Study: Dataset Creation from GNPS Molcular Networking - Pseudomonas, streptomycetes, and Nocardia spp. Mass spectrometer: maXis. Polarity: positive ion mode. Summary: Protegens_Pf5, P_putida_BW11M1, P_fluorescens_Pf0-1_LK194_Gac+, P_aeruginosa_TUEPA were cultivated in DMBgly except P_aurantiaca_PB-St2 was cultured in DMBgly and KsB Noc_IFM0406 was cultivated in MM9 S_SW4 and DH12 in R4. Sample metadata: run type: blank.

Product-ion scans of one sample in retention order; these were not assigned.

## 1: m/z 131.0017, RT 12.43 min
add_peak(56.9648, 55)
add_peak(60.9865, 68)
add_peak(62.9822, 60)
add_peak(78.9971, 36)
add_peak(80.9926, 95)
add_peak(84.9602, 34)
add_peak(86.0965, 34)
add_peak(88.0138, 47)
add_peak(88.9815, 29)
add_peak(99.0034, 100)
add_peak(108.9879, 60)
add_peak(116.9326, 24)
add_peak(118.9825, 34)
add_peak(122.0204, 26)

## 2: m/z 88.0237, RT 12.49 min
add_peak(56.9647, 34)
add_peak(60.9877, 10)
add_peak(63.0230, 11)
add_peak(65.0388, 8)
add_peak(70.0650, 100)
add_peak(70.9411, 9)
add_peak(71.9420, 9)
add_peak(72.9368, 39)
add_peak(73.0646, 8)
add_peak(78.9970, 9)
add_peak(80.9955, 11)
add_peak(82.9815, 26)
add_peak(86.0595, 9)
add_peak(88.0246, 9)

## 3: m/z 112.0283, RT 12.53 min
add_peak(55.9354, 22)
add_peak(55.9809, 29)
add_peak(56.9648, 87)
add_peak(68.9817, 84)
add_peak(72.9375, 57)
add_peak(82.9802, 83)
add_peak(86.9931, 51)
add_peak(90.9472, 33)
add_peak(96.0073, 27)
add_peak(96.9884, 29)
add_peak(99.9483, 100)
add_peak(100.9438, 32)
add_peak(108.9574, 43)
add_peak(109.9432, 25)

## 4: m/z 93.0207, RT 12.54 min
add_peak(56.9651, 9)
add_peak(60.9860, 5)
add_peak(62.0238, 25)
add_peak(64.0035, 8)
add_peak(65.0388, 17)
add_peak(71.0293, 72)
add_peak(72.0295, 5)
add_peak(72.0421, 5)
add_peak(74.0319, 5)
add_peak(80.0348, 25)
add_peak(82.0140, 100)
add_peak(83.0144, 35)
add_peak(84.0113, 16)
add_peak(91.0139, 60)

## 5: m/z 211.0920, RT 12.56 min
add_peak(84.9598, 6)
add_peak(167.0607, 3)
add_peak(169.0762, 29)
add_peak(170.0800, 4)
add_peak(185.0714, 6)
add_peak(192.0685, 5)
add_peak(193.0763, 100)
add_peak(194.0798, 16)

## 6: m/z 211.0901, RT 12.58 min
add_peak(84.9599, 3)
add_peak(167.0612, 2)
add_peak(169.0764, 14)
add_peak(170.0801, 2)
add_peak(185.0712, 2)
add_peak(192.0686, 2)
add_peak(193.0764, 46)
add_peak(194.0798, 7)
add_peak(211.0871, 100)

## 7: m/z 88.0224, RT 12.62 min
add_peak(55.9340, 7)
add_peak(55.9807, 27)
add_peak(56.9648, 51)
add_peak(60.9578, 7)
add_peak(62.9888, 7)
add_peak(70.0654, 100)
add_peak(71.0111, 8)
add_peak(71.0697, 7)
add_peak(72.9370, 73)
add_peak(74.9980, 7)
add_peak(78.9840, 7)
add_peak(80.9651, 7)
add_peak(82.9802, 31)
add_peak(86.0612, 9)

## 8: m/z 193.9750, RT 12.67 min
add_peak(56.9638, 24)
add_peak(58.9610, 26)
add_peak(66.0186, 22)
add_peak(68.9827, 24)
add_peak(82.0143, 78)
add_peak(84.0118, 23)
add_peak(84.9592, 54)
add_peak(86.9921, 36)
add_peak(99.9866, 37)
add_peak(107.0494, 26)
add_peak(110.0091, 100)
add_peak(128.0191, 62)
add_peak(131.0001, 34)
add_peak(135.0453, 30)

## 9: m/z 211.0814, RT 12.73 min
add_peak(84.9596, 6)
add_peak(167.0610, 3)
add_peak(169.0763, 33)
add_peak(170.0793, 3)
add_peak(185.0714, 6)
add_peak(192.0686, 5)
add_peak(193.0764, 100)
add_peak(194.0801, 16)

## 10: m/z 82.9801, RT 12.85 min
add_peak(56.9651, 100)
add_peak(58.9592, 19)
add_peak(61.0080, 20)
add_peak(62.9820, 27)
add_peak(65.9648, 74)
add_peak(70.0132, 14)
add_peak(71.9834, 13)
add_peak(78.9978, 12)
add_peak(79.0185, 21)
add_peak(80.9926, 29)

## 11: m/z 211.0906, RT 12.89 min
add_peak(84.9598, 3)
add_peak(167.0609, 1)
add_peak(169.0766, 15)
add_peak(170.0798, 1)
add_peak(185.0718, 3)
add_peak(192.0690, 2)
add_peak(193.0764, 45)
add_peak(194.0798, 7)
add_peak(211.0871, 100)

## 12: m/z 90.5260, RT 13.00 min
add_peak(53.0186, 12)
add_peak(55.9329, 16)
add_peak(55.9808, 18)
add_peak(56.9643, 12)
add_peak(60.9861, 10)
add_peak(65.0386, 20)
add_peak(67.0215, 11)
add_peak(70.0647, 11)
add_peak(71.0294, 23)
add_peak(72.0271, 10)
add_peak(72.0437, 27)
add_peak(72.9372, 100)
add_peak(81.9380, 14)
add_peak(82.0156, 38)
